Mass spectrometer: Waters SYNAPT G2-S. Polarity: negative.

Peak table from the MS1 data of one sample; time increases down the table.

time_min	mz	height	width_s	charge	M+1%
4.89	127.051	1.5e2	26	-	-
4.95	338.201	2.7e2	35	-	-
4.95	295.183	2.7e2	78	-	-
4.95	695.270	2.2e2	46	-	-
4.95	281.175	2.2e2	67	-	-
4.95	527.286	2.0e2	113	-	-
4.95	253.082	1.8e2	32	-	-
4.95	193.108	1.5e2	34	-	-
4.95	489.254	1.5e2	23	-	-
5.00	229.094	3.5e2	108	-	-
5.00	311.219	2.9e2	399	-	-
5.00	569.305	2.7e2	277	-	-
5.00	245.086	2.5e2	37	-	-
5.00	351.175	2.3e2	32	-	-
5.00	441.184	2.1e2	66	-	-
5.00	411.170	1.9e2	26	-	-
5.00	323.123	1.6e2	18	-	-
5.05	432.179	2.8e2	209	-	-
5.05	738.432	2.6e2	183	-	-
5.05	193.095	2.5e2	133	-	-
5.05	655.384	2.3e2	55	-	-
5.05	817.450	2.2e2	41	-	-
5.05	225.118	2.0e2	24	-	-
5.10	510.286	3.1e2	46	-	-
5.10	323.159	2.8e2	15	-	-
5.10	411.334	2.7e2	113	-	-
5.10	463.291	2.5e2	38	-	-
5.10	257.215	2.0e2	26	-	-
5.10	287.186	2.0e2	67	-	-
5.10	291.076	1.7e2	35	-	-
5.10	666.017	1.7e2	23	-	-
5.15	102.968	2.7e2	70	-	-
5.15	283.154	2.5e2	67	-	-
5.15	269.139	2.3e2	61	-	-
5.15	295.188	2.3e2	43	-	-
5.15	401.110	2.2e2	49	-	-
5.15	322.212	2.1e2	35	-	-
5.15	296.043	1.9e2	64	-	-
5.15	660.356	1.9e2	90	-	-
5.15	113.938	1.9e2	26	-	-
5.15	413.182	1.8e2	23	-	-
5.15	189.940	1.8e2	32	-	-
5.15	278.142	1.7e2	32	-	-
5.15	299.147	1.7e2	23	-	-
5.15	379.206	1.7e2	29	-	-
5.20	345.129	2.8e2	101	-	-
5.20	354.142	2.5e2	67	-	-
5.20	333.202	2.2e2	32	-	-
5.20	100.938	2.1e2	98	-	-
5.20	369.167	2.0e2	47	-	-
5.20	585.331	1.8e2	32	-	-
5.20	572.314	1.6e2	34	-	-
5.25	492.341	2.8e2	67	-	-
5.25	263.133	2.7e2	219	-	-
5.25	341.140	2.4e2	29	-	-
5.25	285.243	2.2e2	50	-	-
5.25	171.074	1.8e2	21	-	-
5.25	669.415	1.8e2	23	-	-
5.25	166.964	1.7e2	24	-	-
5.25	154.023	1.4e2	12	-	-
5.30	202.000	3.5e2	454	-	-
5.30	323.147	2.6e2	270	-	-
5.30	238.076	2.6e2	186	-	-
5.30	409.298	2.4e2	189	-	-
5.30	293.211	1.9e2	87	-	-
5.30	565.290	1.8e2	32	-	-
5.38	441.284	3.2e2	353	-	-
5.38	336.224	2.4e2	163	-	-
5.38	367.170	2.4e2	26	-	-
5.38	469.264	2.1e2	23	-	-
5.38	196.992	2.0e2	43	-	-
5.38	243.164	1.9e2	78	-	-
5.38	285.170	1.6e2	49	-	-
5.43	659.360	3.9e2	174	-	-
5.43	477.309	2.6e2	29	-	-
5.43	206.015	2.5e2	125	-	-
5.43	240.029	2.5e2	50	-	-
5.43	299.201	2.2e2	21	-	-
5.43	579.209	2.0e2	61	-	-
5.43	383.143	2.0e2	29	-	-
5.43	695.270	1.8e2	23	-	-
5.43	306.916	1.7e2	93	-	-
5.48	225.154	2.7e2	270	-	-
5.48	1065.571	2.6e2	50	-	-
5.48	142.990	2.0e2	40	-	-
5.48	86.998	1.9e2	41	-	-
5.48	209.099	1.8e2	75	-	-
5.48	212.984	1.7e2	38	-	-
5.53	267.156	2.9e2	70	-	-
5.53	295.155	2.6e2	95	-	-
5.53	257.178	2.5e2	32	-	-
5.53	235.930	2.4e2	96	-	-
5.53	185.089	2.4e2	200	-	-
5.53	223.034	2.2e2	64	-	-
5.53	118.977	2.2e2	40	-	-
5.53	144.993	2.1e2	18	-	-
5.53	157.941	2.0e2	32	-	-
5.53	181.020	1.7e2	29	-	-
5.53	492.968	1.7e2	26	-	-
5.58	479.353	3.8e2	139	-	-
